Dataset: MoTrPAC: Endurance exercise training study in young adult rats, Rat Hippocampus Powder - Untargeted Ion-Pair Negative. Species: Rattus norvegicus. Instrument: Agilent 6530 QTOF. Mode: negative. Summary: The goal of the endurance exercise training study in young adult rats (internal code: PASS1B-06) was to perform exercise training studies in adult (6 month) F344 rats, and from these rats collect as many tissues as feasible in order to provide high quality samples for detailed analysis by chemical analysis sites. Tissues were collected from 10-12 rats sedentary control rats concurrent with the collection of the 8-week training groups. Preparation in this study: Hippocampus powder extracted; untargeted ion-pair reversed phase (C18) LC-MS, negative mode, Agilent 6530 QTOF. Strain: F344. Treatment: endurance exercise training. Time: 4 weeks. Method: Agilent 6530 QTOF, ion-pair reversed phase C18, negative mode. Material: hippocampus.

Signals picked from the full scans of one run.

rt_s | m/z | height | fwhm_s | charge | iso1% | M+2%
8 | 640.961 | 1.1e3 | 6 | - | - | -
10 | 710.883 | 1.2e3 | 9 | - | - | -
14 | 616.928 | 1.4e3 | 12 | - | - | -
19 | 310.202 | 2.4e3 | 8 | - | - | -
21 | 59.015 | 3.1e3 | 11 | - | - | -
26 | 616.919 | 1.3e3 | 7 | - | - | -
26 | 634.884 | 1.2e3 | 5 | - | - | -
31 | 616.926 | 1.7e3 | 6 | - | - | -
34 | 698.932 | 1.2e3 | 7 | - | - | -
38 | 634.887 | 1.5e3 | 4 | - | - | -
38 | 658.943 | 1.2e3 | 5 | - | - | -
39 | 574.952 | 1.5e3 | 44 | - | - | -
39 | 594.932 | 1.1e3 | 32 | - | - | -
42 | 545.012 | 1.2e3 | 7 | - | - | -
43 | 616.924 | 1.6e3 | 12 | - | - | -
43 | 600.958 | 1.1e3 | 5 | - | - | -
46 | 392.966 | 1.2e3 | 18 | - | - | -
47 | 610.905 | 1.3e3 | 38 | - | - | -
48 | 630.870 | 1.1e3 | 11 | - | - | -
48 | 614.927 | 1.1e3 | 14 | - | - | -
52 | 638.967 | 1.7e3 | 10 | - | - | -
52 | 456.995 | 1.4e3 | 17 | - | - | -
52 | 482.981 | 1.2e3 | 19 | - | - | -
52 | 576.940 | 1.2e3 | 35 | - | - | -
52 | 694.908 | 1.1e3 | 19 | - | - | -
52 | 600.958 | 1.1e3 | 6 | - | - | -
55 | 616.935 | 1.4e3 | 8 | - | - | -
58 | 116.929 | 1.8e3 | 18 | - | - | -
60 | 720.969 | 2.8e3 | 6 | - | - | -
60 | 656.953 | 1.6e3 | 13 | - | - | -
61 | 520.972 | 2.8e3 | 6 | - | - | -
61 | 1166.913 | 2.8e3 | 9 | - | - | -
64 | 1152.928 | 2.0e3 | 6 | - | - | -
65 | 774.964 | 3.7e3 | 5 | - | - | -
65 | 968.937 | 3.4e3 | 6 | - | - | -
65 | 397.006 | 3.4e3 | 5 | - | - | -
65 | 953.961 | 2.4e3 | 6 | - | - | -
65 | 1068.915 | 2.3e3 | 6 | - | - | -
65 | 773.968 | 1.9e3 | 6 | - | - | -
66 | 1124.985 | 4.5e3 | 6 | - | - | -
66 | 788.939 | 2.5e3 | 6 | - | - | -
66 | 1153.921 | 2.4e3 | 8 | - | - | -
66 | 1054.940 | 1.9e3 | 4 | - | - | -
66 | 1062.950 | 1.5e3 | 8 | - | - | -
67 | 1113.936 | 4.8e3 | 6 | - | - | -
67 | 1026.873 | 4.7e3 | 5 | - | - | -
67 | 1146.887 | 4.4e3 | 4 | - | - | -
67 | 1123.430 | 4.3e3 | 6 | 2 | 118 | -
67 | 404.029 | 4.1e3 | 6 | - | - | -
67 | 1115.439 | 3.9e3 | 6 | 2 | 114 | -
67 | 1015.952 | 3.9e3 | 6 | - | - | -
67 | 159.001 | 3.7e3 | 6 | - | - | -
67 | 1148.928 | 3.6e3 | 7 | 1 | 50 | -
67 | 1033.432 | 3.4e3 | 5 | 2 | 104 | -
67 | 1179.409 | 3.3e3 | 8 | 2 | 227 | -
67 | 1106.446 | 3.2e3 | 5 | 1 | 76 | -
67 | 1155.444 | 3.1e3 | 6 | - | - | -
67 | 934.940 | 3.0e3 | 6 | - | - | -
67 | 1122.429 | 3.0e3 | 6 | - | - | -
67 | 1089.412 | 2.7e3 | 5 | - | - | -
67 | 933.950 | 2.5e3 | 5 | - | - | -
67 | 966.961 | 2.1e3 | 10 | - | - | -
67 | 897.017 | 1.9e3 | 6 | - | - | -
67 | 984.443 | 1.9e3 | 5 | - | - | -
68 | 944.002 | 5.1e3 | 6 | - | - | -
68 | 1064.945 | 4.8e3 | 6 | - | - | -
68 | 323.017 | 4.7e3 | 6 | - | - | -
68 | 1129.913 | 4.4e3 | 6 | 2 | 71 | -
68 | 1080.924 | 4.3e3 | 6 | - | - | -
68 | 1074.435 | 4.2e3 | 5 | - | - | -
68 | 1147.947 | 4.2e3 | 6 | - | - | -
68 | 1031.929 | 4.1e3 | 5 | - | - | -
68 | 1131.414 | 4.1e3 | 6 | 2 | 157 | -
68 | 1082.426 | 4.0e3 | 6 | 2 | 112 | -
68 | 1107.948 | 4.0e3 | 10 | - | - | -
68 | 1047.906 | 3.9e3 | 6 | - | - | -
68 | 1096.905 | 3.8e3 | 6 | - | - | -
68 | 982.938 | 3.8e3 | 9 | - | - | -
68 | 1197.938 | 3.8e3 | 6 | - | - | -
68 | 1139.406 | 3.7e3 | 5 | - | - | -
68 | 1038.851 | 3.5e3 | 6 | - | - | -
68 | 1171.419 | 3.5e3 | 6 | - | - | -
68 | 1066.935 | 3.4e3 | 6 | - | - | -
68 | 1073.435 | 3.4e3 | 5 | - | - | -
68 | 1024.444 | 3.3e3 | 6 | 1 | 77 | -
68 | 1124.865 | 3.2e3 | 5 | - | - | -
68 | 846.881 | 3.1e3 | 5 | - | - | -
68 | 650.915 | 2.9e3 | 6 | - | - | -
68 | 942.927 | 2.9e3 | 5 | 1 | 58 | -
68 | 998.917 | 2.9e3 | 4 | - | - | -
68 | 1148.446 | 2.7e3 | 4 | - | - | -
68 | 748.900 | 2.7e3 | 6 | - | - | -
68 | 799.036 | 2.6e3 | 6 | - | - | -
68 | 1145.889 | 2.6e3 | 4 | - | - | -
68 | 864.991 | 2.5e3 | 6 | - | - | -
68 | 1065.446 | 2.4e3 | 6 | - | - | -
68 | 967.962 | 2.4e3 | 5 | - | - | -
68 | 1057.457 | 2.3e3 | 4 | 1 | 93 | -
68 | 241.009 | 2.3e3 | 6 | - | - | -
68 | 1016.454 | 2.2e3 | 4 | 2 | 193 | -
69 | 846.020 | 4.2e3 | 6 | - | - | -
69 | 405.027 | 3.4e3 | 6 | - | - | -
69 | 1048.961 | 3.0e3 | 6 | - | - | -
69 | 1180.958 | 2.8e3 | 6 | - | - | -
69 | 1044.981 | 2.4e3 | 6 | - | - | -
69 | 945.998 | 2.3e3 | 6 | - | - | -
69 | 487.034 | 1.9e3 | 5 | - | - | -
69 | 1098.452 | 1.8e3 | 6 | - | - | -
74 | 361.140 | 3.7e3 | 3 | - | - | -
74 | 127.051 | 2.6e3 | 3 | - | - | -
74 | 242.079 | 2.5e3 | 5 | - | - | -
74 | 544.082 | 2.3e3 | 4 | - | - | -
74 | 573.220 | 2.0e3 | 4 | - | - | -
75 | 792.244 | 4.2e3 | 4 | - | - | -
75 | 316.117 | 3.4e3 | 6 | - | - | -
75 | 278.982 | 3.0e3 | 4 | - | - | -
75 | 286.978 | 2.4e3 | 8 | - | - | -
75 | 794.108 | 2.4e3 | 5 | - | - | -
76 | 459.141 | 2.8e3 | 5 | - | - | -
76 | 715.110 | 2.4e3 | 4 | - | - | -
76 | 596.164 | 1.9e3 | 4 | - | - | -
76 | 537.007 | 1.5e3 | 5 | - | - | -
77 | 466.124 | 2.5e3 | 9 | - | - | -
77 | 464.077 | 1.4e3 | 4 | - | - | -
78 | 726.218 | 4.5e3 | 4 | - | - | -
78 | 364.092 | 2.3e3 | 6 | - | - | -
79 | 1073.394 | 3.6e3 | 4 | 1 | 42 | 22
79 | 601.202 | 3.6e3 | 4 | - | - | -
79 | 907.385 | 2.6e3 | 4 | - | - | -
80 | 388.160 | 3.1e3 | 5 | - | - | -
80 | 407.200 | 2.6e3 | 3 | - | - | -
81 | 686.237 | 1.8e3 | 5 | - | - | -
81 | 1063.478 | 1.4e3 | 4 | - | - | -
82 | 1045.009 | 4.0e3 | 6 | 1 | 25 | -
82 | 283.113 | 3.4e3 | 4 | - | - | -
82 | 1079.449 | 3.0e3 | 4 | 1 | 53 | 24
82 | 692.292 | 2.8e3 | 4 | - | - | -
82 | 472.180 | 2.4e3 | 5 | - | - | -
82 | 796.283 | 2.3e3 | 5 | - | - | -
82 | 430.151 | 2.3e3 | 4 | - | - | -
82 | 561.223 | 2.3e3 | 4 | - | - | -
82 | 277.060 | 2.2e3 | 4 | - | - | -
82 | 333.178 | 2.1e3 | 4 | - | - | -
82 | 670.267 | 1.6e3 | 5 | - | - | -
82 | 189.088 | 1.2e3 | 4 | - | - | -
83 | 169.062 | 2.6e3 | 4 | - | - | -
84 | 307.074 | 2.8e3 | 3 | - | - | -
85 | 689.210 | 3.3e3 | 4 | - | - | -
85 | 1102.317 | 3.2e3 | 3 | - | - | -
85 | 961.298 | 3.0e3 | 3 | - | - | -
85 | 617.149 | 2.3e3 | 4 | - | - | -
85 | 820.278 | 2.2e3 | 4 | - | - | -
85 | 633.121 | 1.7e3 | 4 | - | - | -
85 | 800.216 | 1.6e3 | 4 | - | - | -
85 | 210.088 | 1.2e3 | 4 | - | - | -
86 | 1018.224 | 4.0e3 | 5 | - | - | -
86 | 830.229 | 3.4e3 | 9 | - | - | -
86 | 242.080 | 3.2e3 | 7 | - | - | -
86 | 1159.242 | 2.9e3 | 4 | - | - | -
86 | 835.156 | 2.9e3 | 4 | - | - | -
86 | 1040.204 | 2.8e3 | 5 | - | - | -
86 | 899.185 | 2.4e3 | 5 | - | - | -
86 | 486.079 | 2.4e3 | 14 | - | - | -
86 | 758.169 | 2.1e3 | 6 | - | - | -
86 | 1082.251 | 2.0e3 | 5 | - | - | -
86 | 941.232 | 1.9e3 | 5 | - | - | -
86 | 774.139 | 1.6e3 | 6 | - | - | -
86 | 1197.195 | 1.6e3 | 6 | - | - | -
86 | 976.178 | 1.5e3 | 4 | - | - | -
86 | 566.163 | 1.4e3 | 5 | - | - | -
86 | 915.157 | 1.4e3 | 6 | - | - | -
86 | 608.212 | 1.4e3 | 7 | - | - | -
86 | 142.999 | 1.3e3 | 13 | - | - | -
86 | 890.247 | 1.3e3 | 5 | - | - | -
86 | 998.158 | 1.2e3 | 9 | - | - | -
86 | 607.120 | 1.2e3 | 12 | - | - | -
86 | 1009.198 | 1.1e3 | 10 | - | - | -
87 | 746.135 | 4.9e3 | 13 | 1 | 20 | -
87 | 1169.191 | 4.7e3 | 14 | 1 | 35 | 18
87 | 951.183 | 4.4e3 | 12 | 1 | 29 | -
87 | 1112.266 | 4.3e3 | 6 | 1 | 31 | 15
87 | 925.107 | 3.9e3 | 15 | - | - | -
87 | 643.070 | 3.0e3 | 15 | - | - | -
87 | 563.069 | 2.2e3 | 7 | - | - | -
87 | 694.140 | 2.0e3 | 5 | - | - | -
87 | 116.071 | 1.9e3 | 8 | - | - | -
87 | 1181.224 | 1.8e3 | 4 | - | - | -
87 | 826.137 | 1.7e3 | 13 | - | - | -
87 | 1056.176 | 1.7e3 | 6 | - | - | -
87 | 656.124 | 1.5e3 | 10 | - | - | -
87 | 1139.178 | 1.5e3 | 4 | - | - | -
88 | 627.099 | 5.0e3 | 13 | - | - | -
88 | 1066.124 | 3.6e3 | 15 | - | - | -
88 | 967.153 | 2.5e3 | 12 | - | - | -
88 | 1108.173 | 2.5e3 | 11 | - | - | -
88 | 173.010 | 2.1e3 | 14 | - | - | -
88 | 1150.214 | 1.5e3 | 9 | - | - | -
88 | 910.137 | 1.4e3 | 13 | - | - | -
88 | 116.073 | 1.4e3 | 12 | - | - | -
88 | 1093.204 | 1.2e3 | 12 | - | - | -
